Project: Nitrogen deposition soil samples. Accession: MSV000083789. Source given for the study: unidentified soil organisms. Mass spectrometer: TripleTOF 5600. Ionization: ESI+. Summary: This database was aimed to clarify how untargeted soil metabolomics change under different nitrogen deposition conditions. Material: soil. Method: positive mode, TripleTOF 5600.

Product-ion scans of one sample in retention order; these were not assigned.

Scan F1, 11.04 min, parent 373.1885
{"ions": [[133.0642,100],[107.0481,78],[155.0698,65],[111.0471,31],[105.0712,30],[163.0730,29],[119.0458,25],[173.0798,19],[91.0530,17],[119.0874,13],[251.9845,9],[145.0693,7],[121.0646,6]]}

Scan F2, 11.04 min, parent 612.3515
{"ions": [[357.0693,100],[268.9963,41],[307.2778,39],[612.3521,38],[221.0850,37],[355.0598,33],[417.0295,32],[402.9772,27],[283.0515,24],[133.0658,20],[163.0742,20],[281.0484,19],[147.0828,19],[409.3881,16],[266.9961,14],[267.0055,13],[251.0985,12],[223.1321,12],[367.1838,11],[177.0893,10],[307.2551,10],[223.0797,10],[268.0000,9],[594.5454,9],[222.0795,9],[355.0756,7],[342.0199,7],[145.0642,7],[281.0382,6],[356.0514,5],[73.0491,5],[147.0747,5]]}

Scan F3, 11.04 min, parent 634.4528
{"ions": [[337.2747,100],[599.5008,61],[617.5131,35],[634.4445,15],[363.2897,9],[311.2544,8],[335.2621,7],[81.0707,6],[505.4082,6],[245.2305,6],[109.1034,5],[339.2904,4],[95.0863,4]]}

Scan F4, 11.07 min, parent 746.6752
{"ions": [[665.5962,100],[701.6148,47],[384.3243,40],[401.3496,35],[683.6078,21],[549.4857,21],[285.2427,12],[339.2884,9],[746.6707,8],[355.2974,4]]}

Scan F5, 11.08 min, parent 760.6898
{"ions": [[665.5963,100],[723.5970,67],[701.6157,56],[401.3531,30],[384.3269,29],[683.6079,21],[760.6932,19],[355.2994,5]]}

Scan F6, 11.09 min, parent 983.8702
{"ions": [[983.8720,100],[665.5959,96],[401.3489,25],[965.8510,20],[384.3243,14],[683.6083,12],[947.8669,6]]}

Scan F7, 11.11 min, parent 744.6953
{"ions": [[667.6097,100],[685.6215,42],[386.3406,27],[384.3257,21],[403.3682,21],[744.7003,20],[401.3488,12],[699.6010,8],[667.5720,7],[663.5615,5],[681.5852,4]]}

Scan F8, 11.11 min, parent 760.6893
{"ions": [[665.5910,100],[701.6129,46],[401.3541,32],[384.3228,28],[683.5971,21]]}

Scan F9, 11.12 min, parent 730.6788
{"ions": [[667.6081,100],[685.6162,36],[386.3386,28],[695.6425,26],[384.3266,26],[401.3498,18],[730.6803,17],[403.3653,15],[694.6379,9],[713.6448,8],[414.3722,8],[431.3935,6],[667.6536,6],[136.0617,4]]}

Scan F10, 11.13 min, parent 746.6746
{"ions": [[665.5945,100],[701.6115,51],[384.3268,37],[723.6014,32],[401.3540,29],[683.6031,21],[355.3030,4]]}

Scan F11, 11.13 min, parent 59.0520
{"ions": [[43.0207,100],[42.0132,12],[53.0058,5]]}

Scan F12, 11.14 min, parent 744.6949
{"ions": [[667.6169,100],[685.6210,48],[386.3359,40],[384.3273,29],[403.3681,24],[401.3500,21],[663.5689,6],[709.6760,5],[355.2987,4],[105.0721,4]]}
